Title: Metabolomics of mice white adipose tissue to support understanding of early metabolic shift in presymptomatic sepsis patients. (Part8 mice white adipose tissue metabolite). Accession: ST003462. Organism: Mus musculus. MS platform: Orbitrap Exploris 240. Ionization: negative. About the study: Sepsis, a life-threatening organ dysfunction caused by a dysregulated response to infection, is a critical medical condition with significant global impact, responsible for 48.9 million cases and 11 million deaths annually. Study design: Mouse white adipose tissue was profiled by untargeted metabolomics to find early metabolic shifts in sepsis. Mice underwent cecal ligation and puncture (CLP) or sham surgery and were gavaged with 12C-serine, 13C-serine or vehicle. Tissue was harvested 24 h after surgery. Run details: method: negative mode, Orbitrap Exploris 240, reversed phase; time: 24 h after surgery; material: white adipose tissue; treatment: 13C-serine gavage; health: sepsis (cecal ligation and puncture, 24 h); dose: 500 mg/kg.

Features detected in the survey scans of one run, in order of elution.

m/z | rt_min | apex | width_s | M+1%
312.095 | 5.39 | 3.2e5 | 3 | -
302.066 | 5.39 | 1.9e5 | 3 | -
411.012 | 5.39 | 9.8e4 | 3 | -
301.131 | 5.39 | 7.5e4 | 3 | -
329.085 | 5.39 | 6.4e4 | 3 | -
163.929 | 5.39 | 6.0e4 | 8 | -
304.063 | 5.39 | 5.5e4 | 3 | -
292.167 | 5.40 | 1.7e5 | 3 | -
390.954 | 5.40 | 1.2e5 | 3 | -
400.983 | 5.40 | 1.1e5 | 3 | -
199.007 | 5.40 | 6.6e4 | 7 | -
240.855 | 5.40 | 6.5e4 | 8 | -
308.864 | 5.40 | 6.4e4 | 10 | -
392.951 | 5.40 | 6.0e4 | 3 | -
215.868 | 5.41 | 3.8e5 | 4 | -
395.157 | 5.41 | 2.8e5 | 3 | -
217.866 | 5.41 | 2.5e5 | 8 | -
137.899 | 5.41 | 1.9e5 | 9 | -
172.868 | 5.41 | 1.6e5 | 9 | -
219.845 | 5.41 | 1.5e5 | 7 | -
187.861 | 5.41 | 1.4e5 | 9 | -
157.872 | 5.41 | 1.2e5 | 9 | -
221.842 | 5.41 | 1.1e5 | 8 | -
373.221 | 5.41 | 1.0e5 | 3 | -
207.837 | 5.41 | 1.0e5 | 4 | -
134.988 | 5.41 | 7.9e4 | 9 | -
360.141 | 5.41 | 7.7e4 | 3 | -
92.920 | 5.41 | 7.4e4 | 9 | -
168.836 | 5.41 | 5.8e4 | 8 | -
227.894 | 5.42 | 2.4e5 | 7 | -
397.061 | 5.42 | 1.8e5 | 3 | -
284.072 | 5.42 | 1.7e5 | 3 | -
402.200 | 5.42 | 7.3e4 | 3 | -
472.253 | 5.42 | 6.6e4 | 4 | -
380.967 | 5.42 | 5.0e4 | 3 | -
255.822 | 5.42 | 5.0e4 | 7 | -
389.984 | 5.43 | 2.2e5 | 3 | -
400.013 | 5.43 | 1.2e5 | 3 | -
391.982 | 5.43 | 1.1e5 | 3 | -
410.042 | 5.43 | 9.8e4 | 3 | -
450.236 | 5.43 | 6.3e4 | 3 | -
221.093 | 5.43 | 5.5e4 | 3 | -
85.947 | 5.43 | 5.1e4 | 8 | -
424.961 | 5.44 | 2.9e5 | 3 | -
580.921 | 5.44 | 2.6e5 | 3 | 21
462.934 | 5.44 | 2.5e5 | 3 | -
495.907 | 5.44 | 1.6e5 | 3 | -
403.053 | 5.44 | 1.5e5 | 3 | -
502.978 | 5.44 | 1.5e5 | 3 | -
497.904 | 5.44 | 1.3e5 | 3 | -
451.034 | 5.44 | 1.3e5 | 3 | -
357.961 | 5.44 | 1.2e5 | 3 | -
519.942 | 5.44 | 1.1e5 | 3 | -
426.958 | 5.44 | 1.0e5 | 3 | -
570.892 | 5.44 | 9.2e4 | 3 | -
475.994 | 5.44 | 9.1e4 | 3 | -
359.958 | 5.44 | 7.1e4 | 3 | -
487.957 | 5.44 | 6.8e4 | 3 | -
423.039 | 5.44 | 6.2e4 | 3 | -
529.970 | 5.44 | 6.0e4 | 3 | -
463.922 | 5.44 | 5.7e4 | 3 | -
482.936 | 5.44 | 5.6e4 | 3 | -
432.964 | 5.44 | 5.3e4 | 3 | -
483.944 | 5.44 | 4.9e4 | 3 | -
233.097 | 5.45 | 2.9e5 | 3 | -
316.188 | 5.45 | 2.1e5 | 4 | 16
364.087 | 5.45 | 1.4e5 | 3 | -
388.172 | 5.45 | 1.1e5 | 3 | -
414.247 | 5.45 | 9.1e4 | 4 | -
440.981 | 5.45 | 9.0e4 | 3 | -
321.985 | 5.45 | 8.7e4 | 3 | -
615.301 | 5.45 | 6.1e4 | 3 | -
374.959 | 5.47 | 2.2e5 | 3 | 12
286.071 | 5.47 | 1.6e5 | 3 | -
336.157 | 5.47 | 1.2e5 | 3 | -
438.984 | 5.47 | 1.0e5 | 3 | -
389.223 | 5.47 | 5.9e4 | 3 | -
203.906 | 5.47 | 4.9e4 | 7 | -
336.859 | 5.48 | 2.8e5 | 9 | -
229.874 | 5.48 | 2.5e5 | 8 | -
239.903 | 5.48 | 1.9e5 | 9 | -
185.845 | 5.48 | 1.1e5 | 8 | -
138.907 | 5.48 | 9.5e4 | 8 | -
258.916 | 5.48 | 8.5e4 | 8 | -
258.146 | 5.48 | 7.8e4 | 3 | -
149.887 | 5.48 | 7.3e4 | 9 | -
781.458 | 5.48 | 5.2e4 | 3 | -
243.890 | 5.48 | 5.1e4 | 7 | -
172.830 | 5.48 | 4.9e4 | 7 | -
125.873 | 5.49 | 3.7e5 | 3 | -
136.910 | 5.49 | 3.0e5 | 9 | -
180.900 | 5.49 | 2.7e5 | 9 | -
170.871 | 5.49 | 2.5e5 | 9 | -
127.870 | 5.49 | 2.4e5 | 3 | -
155.874 | 5.49 | 2.1e5 | 9 | -
128.878 | 5.49 | 1.7e5 | 9 | -
164.836 | 5.49 | 1.6e5 | 9 | -
211.918 | 5.49 | 1.5e5 | 8 | -
183.848 | 5.49 | 1.5e5 | 9 | -
197.902 | 5.49 | 1.3e5 | 3 | -
256.955 | 5.49 | 1.2e5 | 9 | -
136.863 | 5.49 | 1.1e5 | 9 | -
205.840 | 5.49 | 9.8e4 | 3 | -
189.858 | 5.49 | 9.4e4 | 9 | -
197.890 | 5.49 | 9.2e4 | 8 | -
338.184 | 5.49 | 9.2e4 | 3 | -
182.897 | 5.49 | 9.1e4 | 8 | -
248.887 | 5.49 | 9.0e4 | 8 | -
167.928 | 5.49 | 7.4e4 | 7 | -
192.993 | 5.49 | 7.2e4 | 9 | -
257.914 | 5.49 | 7.2e4 | 7 | -
123.902 | 5.49 | 6.8e4 | 8 | -
193.877 | 5.49 | 6.7e4 | 8 | -
207.919 | 5.49 | 5.9e4 | 7 | -
359.183 | 5.49 | 5.3e4 | 3 | -
275.880 | 5.49 | 5.1e4 | 3 | -
328.827 | 5.49 | 5.1e4 | 7 | -
112.040 | 5.50 | 2.9e5 | 3 | -
307.016 | 5.50 | 1.7e5 | 4 | -
363.050 | 5.50 | 9.6e4 | 4 | -
475.983 | 5.51 | 2.6e5 | 2 | 31
272.125 | 5.51 | 2.3e5 | 3 | -
742.425 | 5.51 | 1.9e5 | 3 | -
434.140 | 5.51 | 1.7e5 | 2 | -
299.992 | 5.51 | 1.7e5 | 4 | -
400.178 | 5.51 | 1.6e5 | 3 | -
310.020 | 5.51 | 1.3e5 | 4 | -
558.161 | 5.51 | 1.2e5 | 3 | -
442.173 | 5.51 | 9.7e4 | 3 | -
326.060 | 5.51 | 7.1e4 | 4 | -
368.194 | 5.51 | 5.7e4 | 3 | -
373.173 | 5.51 | 5.7e4 | 3 | -
429.977 | 5.51 | 5.2e4 | 5 | -
461.220 | 5.52 | 3.3e5 | 3 | -
217.119 | 5.52 | 2.9e5 | 3 | -
297.995 | 5.52 | 2.3e5 | 4 | -
503.101 | 5.52 | 2.0e5 | 4 | -
513.163 | 5.52 | 1.9e5 | 3 | -
359.055 | 5.52 | 1.9e5 | 3 | -
394.162 | 5.52 | 1.5e5 | 3 | -
180.034 | 5.52 | 1.4e5 | 3 | -
366.131 | 5.52 | 1.2e5 | 3 | -
360.178 | 5.52 | 9.8e4 | 3 | -
316.057 | 5.52 | 9.7e4 | 4 | -
143.952 | 5.52 | 9.0e4 | 9 | -
489.167 | 5.52 | 8.3e4 | 3 | -
512.156 | 5.52 | 8.3e4 | 3 | -
185.947 | 5.52 | 7.4e4 | 10 | -
443.179 | 5.52 | 6.4e4 | 3 | -
577.156 | 5.52 | 5.6e4 | 3 | -
171.116 | 5.53 | 2.8e5 | 3 | -
435.147 | 5.53 | 2.5e5 | 3 | -
125.036 | 5.53 | 2.5e5 | 3 | -
382.011 | 5.53 | 2.5e5 | 3 | 13
154.089 | 5.53 | 1.8e5 | 3 | -
443.162 | 5.53 | 1.5e5 | 4 | -
331.115 | 5.53 | 1.2e5 | 3 | -
302.080 | 5.53 | 1.1e5 | 3 | -
316.151 | 5.53 | 1.1e5 | 4 | -
240.110 | 5.53 | 1.0e5 | 3 | -
86.033 | 5.53 | 9.8e4 | 3 | -
591.107 | 5.53 | 9.4e4 | 3 | -
405.073 | 5.53 | 9.3e4 | 3 | -
205.035 | 5.53 | 7.9e4 | 5 | -
151.051 | 5.53 | 7.5e4 | 3 | -
203.087 | 5.53 | 6.5e4 | 5 | -
357.052 | 5.54 | 2.6e5 | 3 | -
267.079 | 5.54 | 2.2e5 | 4 | -
536.085 | 5.54 | 1.4e5 | 3 | -
357.226 | 5.54 | 1.3e5 | 3 | -
329.057 | 5.54 | 1.2e5 | 4 | -
463.983 | 5.54 | 9.7e4 | 5 | -
321.067 | 5.54 | 9.5e4 | 3 | -
300.066 | 5.54 | 9.0e4 | 4 | -
639.247 | 5.54 | 7.7e4 | 3 | -
110.976 | 5.54 | 6.0e4 | 7 | -
486.939 | 5.54 | 4.9e4 | 3 | -
320.173 | 5.55 | 3.8e5 | 3 | -
365.948 | 5.55 | 2.8e5 | 5 | -
377.973 | 5.55 | 1.9e5 | 3 | -
367.945 | 5.55 | 1.6e5 | 5 | -
399.083 | 5.55 | 1.5e5 | 5 | -
162.982 | 5.55 | 1.1e5 | 10 | -
371.266 | 5.56 | 3.8e5 | 3 | -
406.162 | 5.56 | 3.1e5 | 3 | -
632.203 | 5.56 | 2.2e5 | 2 | -
274.141 | 5.56 | 2.1e5 | 3 | -
495.050 | 5.56 | 1.4e5 | 3 | -
453.170 | 5.56 | 1.2e5 | 3 | -
435.111 | 5.56 | 1.0e5 | 3 | -
392.128 | 5.56 | 9.7e4 | 3 | -
427.096 | 5.56 | 9.3e4 | 3 | -
609.247 | 5.56 | 8.8e4 | 3 | -
301.152 | 5.56 | 6.5e4 | 5 | -
481.117 | 5.56 | 6.4e4 | 2 | -
434.123 | 5.56 | 5.9e4 | 3 | -
439.126 | 5.56 | 5.3e4 | 3 | -
624.153 | 5.58 | 3.7e5 | 3 | -
601.197 | 5.58 | 3.7e5 | 3 | 33
419.047 | 5.58 | 3.5e5 | 2 | -
